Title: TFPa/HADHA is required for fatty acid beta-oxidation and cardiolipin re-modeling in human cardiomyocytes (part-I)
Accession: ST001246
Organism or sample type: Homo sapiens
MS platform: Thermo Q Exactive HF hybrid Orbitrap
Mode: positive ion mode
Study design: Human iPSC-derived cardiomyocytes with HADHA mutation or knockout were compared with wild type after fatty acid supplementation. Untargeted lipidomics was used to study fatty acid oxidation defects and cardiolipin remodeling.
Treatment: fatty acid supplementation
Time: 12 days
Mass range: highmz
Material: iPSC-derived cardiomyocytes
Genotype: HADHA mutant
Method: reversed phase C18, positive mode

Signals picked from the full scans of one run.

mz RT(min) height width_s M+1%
1255.466 6.59 6.1e4 1 105
1660.757 6.59 5.9e4 2 -
1592.759 6.59 5.0e4 4 -
1302.469 6.59 5.0e4 3 78
1249.973 6.59 4.5e4 3 -
1265.934 6.59 4.2e4 2 110
1278.458 6.59 4.0e4 3 120
1696.760 6.59 4.0e4 2 -
1287.460 6.60 9.3e4 2 90
1710.278 6.60 7.3e4 3 73
1635.730 6.60 6.4e4 1 -
1236.955 6.60 6.1e4 3 -
1274.433 6.60 5.6e4 7 152
1299.965 6.60 4.7e4 2 138
1623.723 6.60 4.4e4 2 -
1261.421 6.60 4.4e4 3 158
1676.241 6.60 3.9e4 2 -
1480.205 6.61 3.8e5 3 98
1454.190 6.61 3.1e5 3 94
1637.220 6.61 9.9e4 2 68
1244.980 6.61 8.7e4 2 -
1663.243 6.61 7.2e4 5 -
1428.175 6.61 6.5e4 2 91
1304.417 6.61 5.5e4 2 102
1673.764 6.61 4.4e4 1 -
1279.445 6.61 4.4e4 1 98
1676.221 6.61 4.0e4 2 -
1224.955 6.61 5.2e4 1 99
1458.153 6.61 4.9e4 2 -
1749.220 6.61 4.6e4 1 -
1316.428 6.61 4.3e4 1 116
1678.214 6.61 3.9e4 1 -
1266.437 6.61 3.8e4 2 -
1506.219 6.61 4.7e4 2 106
1629.225 6.61 4.6e4 1 -
1483.168 6.62 6.0e4 1 108
1236.038 6.76 8.5e4 2 79
1313.071 6.79 3.9e5 3 -
1338.082 6.80 3.7e4 3 100
1312.068 6.80 4.0e5 3 -
1314.074 6.80 1.8e5 3 38
1648.361 6.80 6.0e4 3 50
1387.884 6.80 3.9e4 5 -
1427.177 6.82 1.0e5 5 117
1339.885 6.82 4.3e5 4 81
1288.063 6.82 4.3e5 3 95
1261.104 6.82 2.2e5 2 -
1477.204 6.82 1.7e5 3 105
1211.086 6.82 1.5e5 3 -
1647.356 6.82 7.6e4 4 -
1287.119 6.82 6.8e4 2 -
1419.825 6.82 6.0e4 4 74
1621.357 6.82 5.0e4 3 86
1628.231 6.82 4.5e4 4 91
1451.191 6.82 4.2e4 2 -
1606.255 6.82 4.1e4 3 107
1584.277 6.82 3.8e4 2 113
1262.107 6.84 1.2e5 2 -
1212.090 6.84 6.8e4 3 -
1694.210 6.84 4.3e4 4 -
1429.185 6.84 6.4e4 5 -
1601.163 6.84 4.6e4 4 68
1616.330 6.85 4.3e5 3 102
1453.197 6.85 2.3e5 3 93
1426.239 6.85 1.8e5 3 65
1263.117 6.85 1.5e5 3 -
1614.268 6.85 1.3e5 3 101
1592.292 6.85 1.2e5 3 110
1636.251 6.85 9.9e4 3 104
1556.203 6.85 8.3e4 4 100
1578.185 6.85 6.3e4 4 105
1695.210 6.85 4.7e4 4 -
1620.336 6.85 4.2e4 4 -
1564.208 6.86 3.1e5 3 99
1586.189 6.86 1.9e5 3 102
1582.218 6.86 1.1e5 3 104
1619.336 6.86 1.1e5 2 -
1604.201 6.86 8.8e4 4 89
1590.302 6.86 7.4e4 3 101
1400.226 6.86 7.0e4 3 87
1626.179 6.86 6.8e4 4 98
1210.141 6.86 5.7e4 3 55
1600.158 6.86 4.9e4 4 -
1447.108 6.86 4.7e4 4 103
1452.263 6.86 4.2e4 4 -
1589.240 6.86 4.1e4 2 -
1622.141 6.86 4.0e4 5 93
1236.157 6.86 3.8e4 3 30
1608.168 6.86 1.5e5 3 109
1631.151 6.86 1.1e5 3 47
1689.106 6.86 3.6e4 3 -
1630.144 6.87 9.9e4 3 -
1648.159 6.87 4.9e4 4 92
1688.101 6.88 3.7e4 3 -
1221.110 6.89 6.5e4 3 86
1289.135 6.91 1.5e5 4 83
1315.865 6.91 6.4e4 5 83
1293.883 6.91 6.1e4 5 78
1314.208 6.93 1.4e5 3 87
1263.136 7.08 3.6e4 3 -
1220.350 7.08 1.2e5 3 116
1262.133 7.09 3.7e4 3 -
1208.176 7.10 2.8e5 4 85
1681.371 7.22 3.7e4 3 -
1375.964 7.22 3.7e4 4 82
1653.387 7.22 3.5e5 3 53
1275.016 7.22 1.8e5 3 -
1303.996 7.22 1.4e5 3 76
1332.975 7.22 8.3e4 3 114
1346.485 7.22 5.7e4 3 -
1362.454 7.22 5.6e4 4 87
1316.504 7.22 5.5e4 3 136
1247.040 7.22 4.8e4 3 -
1361.455 7.22 4.1e4 3 -
1302.995 7.22 8.1e4 3 163
1652.385 7.23 3.2e5 3 -
1275.517 7.23 1.5e5 3 30
1245.035 7.23 1.5e5 3 161
1274.015 7.23 1.4e5 3 146
1304.497 7.23 1.3e5 3 57
1630.404 7.23 1.2e5 3 108
1276.017 7.23 8.5e4 3 -
1333.976 7.23 7.7e4 3 86
1655.398 7.23 7.1e4 3 -
1361.953 7.23 5.9e4 3 -
1346.984 7.23 5.3e4 3 84
1331.975 7.23 5.0e4 3 143
1710.347 7.23 4.7e4 3 125
1345.485 7.23 4.3e4 3 119
1363.456 7.23 4.6e4 4 -
1510.258 7.24 1.9e5 2 97
1484.241 7.25 5.2e4 2 90
1217.074 7.38 1.1e5 3 43
1216.070 7.39 1.4e5 3 -
1243.089 7.40 1.2e5 3 46
1242.086 7.41 1.5e5 3 -
1268.099 7.43 2.2e5 3 85
1267.147 7.47 6.6e4 3 -
1250.210 7.48 5.0e4 6 -
1268.152 7.48 4.9e4 2 -
1296.251 7.49 2.0e5 3 98
1251.218 7.49 4.0e4 6 -
1482.304 7.49 2.2e5 4 99
1270.237 7.50 5.4e4 3 90
1295.232 7.51 1.4e5 3 -
1302.242 7.52 2.8e5 2 96
1276.227 7.52 1.8e5 3 86
1294.364 7.52 1.3e5 3 127
1266.204 7.52 1.2e5 3 77
1371.387 7.95 7.9e4 4 -
1368.388 7.95 6.6e4 4 136
1370.388 7.96 1.0e5 4 -
1372.386 7.96 4.9e4 4 -
1348.285 8.12 4.2e4 3 -
1322.269 8.16 3.6e5 3 94
1306.275 8.17 6.0e4 5 93
1444.406 8.32 7.0e4 4 81
1442.407 8.32 4.4e4 4 -
1443.408 8.34 5.9e4 4 -
1518.425 8.67 5.0e4 4 91
1517.427 8.69 4.3e4 4 -
1464.994 8.75 3.8e4 11 -
1441.914 8.77 6.6e4 5 94
1464.898 8.78 5.7e4 7 -
1419.933 8.79 1.2e5 8 -
1420.937 8.80 1.1e5 8 51
1539.929 8.81 1.3e5 5 92
1463.899 8.81 7.1e4 8 -
1519.960 8.81 6.4e4 3 39
1597.889 8.81 5.1e4 6 104
1548.874 8.83 1.4e5 5 88
1467.928 8.83 4.7e5 4 90
1606.833 8.83 6.7e4 5 -
1665.783 8.83 4.9e4 5 74
1483.894 8.84 4.0e4 4 -
1489.912 8.84 3.7e5 5 85
1469.936 8.84 2.2e5 4 41
1547.870 8.84 1.5e5 5 -
1468.426 8.84 4.4e4 6 -
1663.785 8.84 3.8e4 4 95
1607.828 8.84 7.2e4 5 80
1605.831 8.84 6.5e4 6 -
1490.414 8.85 6.4e4 4 -
1491.005 8.86 4.0e5 6 101
1492.431 8.86 2.2e5 5 115
1481.438 8.86 2.1e5 5 53
1414.978 8.86 1.4e5 9 92
1397.951 8.86 1.4e5 10 82
1504.425 8.86 1.3e5 4 -
1531.895 8.86 9.9e4 6 101
1533.399 8.86 8.4e4 3 102
1561.374 8.86 7.7e4 3 116
1747.756 8.86 5.6e4 2 83
1625.817 8.86 5.5e4 2 -
1599.875 8.86 5.0e4 2 -
1501.413 8.86 4.9e4 5 -
1701.829 8.86 4.9e4 2 54
1651.812 8.86 4.8e4 1 -
1538.879 8.86 4.8e4 2 -
1528.432 8.86 4.8e4 2 150
1628.824 8.86 4.7e4 2 -
1621.841 8.86 4.7e4 7 -
1615.362 8.86 4.6e4 2 -
1465.996 8.86 4.2e4 2 -
1557.395 8.86 4.1e4 4 -
1478.917 8.86 3.8e4 6 164
1673.818 8.86 3.8e4 4 82
1776.779 8.86 3.7e4 2 -
1586.862 8.87 4.5e4 2 -
1489.420 8.88 6.2e4 4 -
1630.342 8.88 4.0e4 7 -
1529.406 8.88 4.0e4 4 -
1517.429 8.88 5.0e5 6 -
1487.929 8.88 2.9e5 5 -
1502.923 8.88 2.6e5 6 91
1503.424 8.88 2.2e5 5 110
1481.938 8.88 2.0e5 4 -
1511.915 8.88 1.6e5 6 -
1532.897 8.88 1.3e5 6 -
1588.884 8.88 1.2e5 10 -
1577.395 8.88 9.7e4 7 -
1633.341 8.88 9.2e4 6 -
1590.860 8.88 9.1e4 4 -
1498.954 8.88 6.9e4 2 -
1615.875 8.88 6.8e4 9 -
1525.410 8.88 6.3e4 6 -
1560.864 8.88 6.1e4 6 -
1508.902 8.88 6.0e4 4 142
1534.903 8.88 5.9e4 8 -
1527.899 8.88 5.5e4 2 -
1646.856 8.88 5.2e4 3 -
1519.395 8.88 5.0e4 7 -
1664.819 8.88 4.0e4 1 -
1572.375 8.89 1.1e5 2 -
1543.892 8.89 7.1e4 4 -
1594.878 8.89 6.2e4 11 -
1652.824 8.89 4.7e4 5 99
1553.102 8.89 4.3e4 2 -
1614.359 8.89 4.3e4 2 -
1480.441 8.89 7.5e4 6 216
1523.898 8.89 6.1e4 4 -
1521.402 8.90 1.4e5 4 -
1468.173 8.90 1.3e5 5 -
1587.893 8.90 1.1e5 10 -
1501.916 8.90 1.1e5 5 -
1451.189 8.90 1.1e5 5 -
1521.887 8.90 1.1e5 5 -
1578.889 8.90 9.9e4 8 78
1567.867 8.90 9.2e4 8 -
1479.928 8.90 8.5e4 6 -
1602.868 8.90 7.8e4 4 -
1473.061 8.90 7.7e4 5 52
1557.901 8.90 6.0e4 4 -
1499.902 8.90 6.0e4 5 120
1593.365 8.90 5.1e4 2 -
1647.349 8.90 5.0e4 9 -
1528.896 8.90 5.0e4 2 -
1469.113 8.90 4.7e4 4 -
1563.868 8.90 4.6e4 2 113
1586.377 8.90 4.6e4 2 -
1629.339 8.90 4.0e4 4 -
1573.379 8.90 7.2e4 6 -
1498.410 8.90 4.8e4 2 117
1597.856 8.90 3.7e4 2 -
1545.906 8.90 4.1e5 6 64
1544.900 8.90 2.4e5 6 -
1512.917 8.90 1.7e5 5 142
1482.947 8.90 1.1e5 5 114
1473.120 8.90 9.7e4 5 -
1589.865 8.90 8.9e4 9 -
1551.096 8.90 8.8e4 4 82
1616.872 8.90 8.5e4 11 127
1520.394 8.90 7.8e4 3 120
1591.862 8.90 7.2e4 7 104
1517.022 8.90 6.9e4 6 91
1554.893 8.90 6.7e4 4 100
1535.402 8.90 5.4e4 1 -
1467.279 8.90 5.0e4 3 -
1695.807 8.90 4.7e4 2 93
1450.251 8.90 3.9e4 2 -
1649.822 8.90 3.7e4 2 -
1620.338 8.90 3.7e4 1 129
1638.341 8.90 3.7e4 3 -
1506.941 8.91 3.4e5 7 -
1546.407 8.91 3.3e5 6 -
1509.910 8.91 2.8e5 6 107
1488.931 8.91 2.5e5 6 -
1575.385 8.91 2.2e5 7 232
1502.426 8.91 2.0e5 5 -
1577.892 8.91 1.5e5 8 -
1604.365 8.91 1.4e5 5 -
1451.079 8.91 1.4e5 5 -
1467.216 8.91 1.2e5 4 76
1454.995 8.91 1.1e5 4 38
1537.082 8.91 1.1e5 4 109
1450.186 8.91 1.0e5 5 -
1563.884 8.91 9.9e4 7 -
1522.406 8.91 9.6e4 5 42
1588.395 8.91 9.3e4 4 57
1570.873 8.91 9.2e4 6 127
1553.389 8.91 8.5e4 1 103
1472.172 8.91 8.2e4 5 97
1544.397 8.91 7.4e4 2 -
1626.829 8.91 7.1e4 2 -
1550.382 8.91 7.1e4 5 149
1526.891 8.91 6.7e4 5 -
1580.361 8.91 6.2e4 1 115
1628.822 8.91 6.2e4 1 -
1635.343 8.91 6.1e4 5 -
1555.403 8.91 6.1e4 2 111
1540.911 8.91 5.2e4 3 -
1602.357 8.91 4.7e4 5 -
1708.786 8.91 4.3e4 2 95
1611.851 8.91 4.3e4 1 -
1568.371 8.91 4.3e4 1 226
1615.354 8.91 4.1e4 1 -
1560.382 8.91 4.1e4 6 -
1668.321 8.91 3.9e4 1 -
1491.433 8.91 1.1e5 6 -
1565.900 8.91 5.9e4 5 85
1672.818 8.91 4.4e4 6 -
1557.888 8.91 4.3e4 3 -
1548.398 8.91 3.8e4 4 -
1601.891 8.92 8.1e4 2 -
1663.823 8.92 6.0e4 4 61
1662.322 8.92 5.0e4 7 176
1574.385 8.92 2.1e5 6 294
1613.882 8.92 1.0e5 7 69
1510.412 8.92 8.4e4 4 81
1569.869 8.92 8.3e4 7 -
1583.901 8.92 8.0e4 7 120
1572.879 8.92 8.0e4 7 -
1525.886 8.92 7.6e4 7 -
1634.343 8.92 7.3e4 3 235
1524.906 8.92 7.3e4 6 -
1554.404 8.92 6.6e4 2 94
1675.829 8.92 6.6e4 3 93
1522.890 8.92 6.0e4 1 -
1641.858 8.92 5.6e4 6 104
1645.858 8.92 5.6e4 7 105
1676.327 8.92 5.6e4 1 109
1564.888 8.92 5.5e4 2 96
1703.821 8.92 5.0e4 5 -
1753.767 8.92 5.0e4 1 -
1582.370 8.92 4.8e4 2 122
1610.846 8.92 4.8e4 9 107
1556.897 8.92 4.5e4 10 -
1566.398 8.92 4.0e4 1 107
1621.346 8.92 3.9e4 8 110
1664.324 8.92 3.7e4 6 -
1545.405 8.93 3.6e5 6 -
1633.843 8.93 2.3e5 8 73
1631.841 8.93 2.0e5 8 108
1542.899 8.93 1.3e5 4 -
1547.410 8.93 1.3e5 6 -
1604.864 8.93 1.2e5 7 57
1692.802 8.93 1.1e5 4 81
1603.361 8.93 1.1e5 7 130
1689.797 8.93 1.1e5 8 -
1543.397 8.93 9.9e4 5 -
1552.889 8.93 9.5e4 7 -
1571.375 8.93 9.2e4 3 -
1605.365 8.93 8.9e4 7 66
1636.863 8.93 8.6e4 9 70
1616.369 8.93 7.3e4 4 -
1632.339 8.93 7.1e4 5 296
1595.869 8.93 6.9e4 1 64
1629.833 8.93 6.9e4 5 59
1601.354 8.93 6.1e4 5 -
1627.822 8.93 6.1e4 5 -
1691.297 8.93 5.8e4 3 -
1586.881 8.93 5.7e4 2 134
1748.757 8.93 5.2e4 4 -
1655.834 8.93 5.0e4 6 129
1579.362 8.93 5.0e4 6 -
1699.820 8.93 5.0e4 1 -
1685.789 8.93 4.9e4 1 75
1584.379 8.93 4.8e4 5 -
1720.786 8.93 4.8e4 3 -
1590.356 8.93 4.5e4 2 -
1650.825 8.93 4.5e4 8 90
1498.958 8.93 4.4e4 2 -
1683.786 8.93 4.4e4 3 -
1599.856 8.93 4.3e4 1 128
1701.820 8.93 4.2e4 7 -
1713.789 8.93 4.2e4 2 -
1529.889 8.93 4.0e4 2 -
1732.785 8.93 3.8e4 6 -
1688.794 8.93 5.2e4 4 -
1608.839 8.93 4.3e4 2 -
1609.347 8.93 3.9e4 1 -
1661.322 8.94 4.2e4 4 -
1690.802 8.94 9.9e4 9 -
1749.755 8.94 6.1e4 4 -
1675.329 8.94 4.7e4 6 -
1647.841 8.94 4.4e4 7 -
1663.323 8.94 4.8e4 3 -
1625.825 8.94 4.8e4 7 -
1645.344 8.94 4.2e4 3 -
1694.802 8.95 5.4e4 7 -
